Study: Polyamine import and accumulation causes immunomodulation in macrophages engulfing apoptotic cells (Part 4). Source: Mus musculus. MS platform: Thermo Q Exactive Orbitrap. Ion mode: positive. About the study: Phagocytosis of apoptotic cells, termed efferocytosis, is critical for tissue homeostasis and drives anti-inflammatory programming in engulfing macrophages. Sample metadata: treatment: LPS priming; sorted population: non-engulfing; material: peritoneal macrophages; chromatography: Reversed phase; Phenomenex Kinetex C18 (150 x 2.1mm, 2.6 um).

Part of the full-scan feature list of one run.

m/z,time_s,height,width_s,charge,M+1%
318.773,41,1.6e6,5,-,-
164.930,42,3.2e7,3,-,-
142.948,42,2.7e7,6,-,-
314.778,42,7.9e6,5,-,-
140.011,42,6.9e6,3,-,-
280.846,42,4.4e6,5,-,-
260.862,42,2.5e6,5,-,-
224.885,42,2.3e6,6,-,-
200.906,42,1.7e6,5,-,-
428.698,42,1.6e6,5,-,-
83.061,42,3.6e7,1,-,-
222.888,42,7.5e6,6,-,-
258.865,42,3.6e6,5,-,-
338.805,42,2.1e6,4,-,-
490.651,42,2.1e6,5,-,-
340.802,42,1.9e6,5,-,-
488.654,42,1.9e6,5,-,-
316.823,42,1.7e6,5,-,-
318.820,42,1.6e6,5,-,-
83.061,43,4.1e7,2,-,-
74.061,43,2.4e7,4,-,-
83.061,44,4.2e7,2,-,-
76.040,44,6.5e6,5,-,-
262.906,44,4.8e6,2,-,-
323.011,44,4.7e6,3,1,6
84.045,44,2.1e6,62,1,4
98.985,44,4.8e7,2,-,-
140.011,44,1.1e7,3,1,2
84.056,44,1.6e6,65,-,-
123.055,45,2.0e6,7,1,5
142.948,46,6.4e6,3,-,-
114.092,46,2.3e6,9,-,-
83.061,47,2.9e7,4,-,-
170.096,47,3.4e6,8,-,-
113.071,47,1.6e6,66,-,-
76.040,47,6.5e6,3,-,-
74.097,48,5.1e6,2,-,-
72.082,48,3.5e6,11,1,4
170.096,49,3.5e6,2,-,-
114.092,50,2.2e6,3,-,-
76.040,50,6.8e6,3,-,-
170.096,51,3.7e6,3,-,-
98.985,52,6.1e6,2,-,-
381.985,52,2.3e6,21,1,11
76.040,52,6.5e6,5,-,-
315.079,55,1.6e7,32,1,10
74.097,55,6.1e6,9,-,-
170.096,55,3.7e6,3,1,12
172.977,55,1.7e6,12,1,4
170.096,56,3.5e6,1,-,-
170.096,58,3.4e6,2,-,-
167.013,59,3.6e6,11,-,-
102.034,61,6.3e6,11,-,-
74.097,61,6.5e6,8,-,-
110.020,61,1.7e6,2,-,-
90.526,62,5.0e6,12,-,-
170.096,62,3.4e6,5,-,-
83.061,65,2.1e7,1,-,-
102.034,65,8.4e6,4,-,-
83.061,65,2.7e7,1,-,-
76.040,65,6.3e6,3,-,-
83.061,66,2.3e7,2,-,-
90.526,66,5.2e6,1,-,-
102.034,67,7.5e6,2,-,-
114.092,68,1.8e6,11,-,-
83.061,68,2.5e7,3,-,-
158.961,70,1.8e6,46,-,-
74.097,70,6.9e6,16,-,-
167.013,70,4.6e6,30,-,-
125.986,70,3.0e6,51,-,-
90.526,71,6.1e6,6,-,-
111.039,71,3.7e6,46,-,-
90.526,73,5.9e6,3,-,-
170.096,73,3.3e6,2,-,-
83.061,74,2.6e7,4,-,-
346.008,74,8.0e6,44,-,-
83.061,75,2.3e7,2,-,-
170.096,76,3.1e6,2,-,-
90.526,77,6.5e6,3,-,-
293.097,77,3.6e7,41,1,11
143.997,77,2.0e6,49,1,3
170.096,77,3.4e6,3,-,-
114.092,77,1.9e6,18,-,-
76.040,80,6.1e6,1,-,-
102.034,80,8.3e6,9,-,-
90.526,80,6.5e6,6,-,-
74.097,81,6.4e6,6,-,-
76.040,81,6.1e6,2,-,-
99.532,81,5.4e6,28,-,-
170.096,81,3.3e6,2,-,-
99.532,82,5.0e6,18,-,-
170.096,84,3.3e6,3,-,-
102.034,85,9.1e6,2,-,-
90.526,86,6.4e6,3,-,-
102.034,87,9.8e6,14,-,-
74.097,87,6.4e6,2,-,-
170.096,87,3.4e6,6,-,-
110.020,87,2.8e6,31,-,-
98.513,87,2.4e6,43,-,-
113.964,87,1.6e6,38,-,-
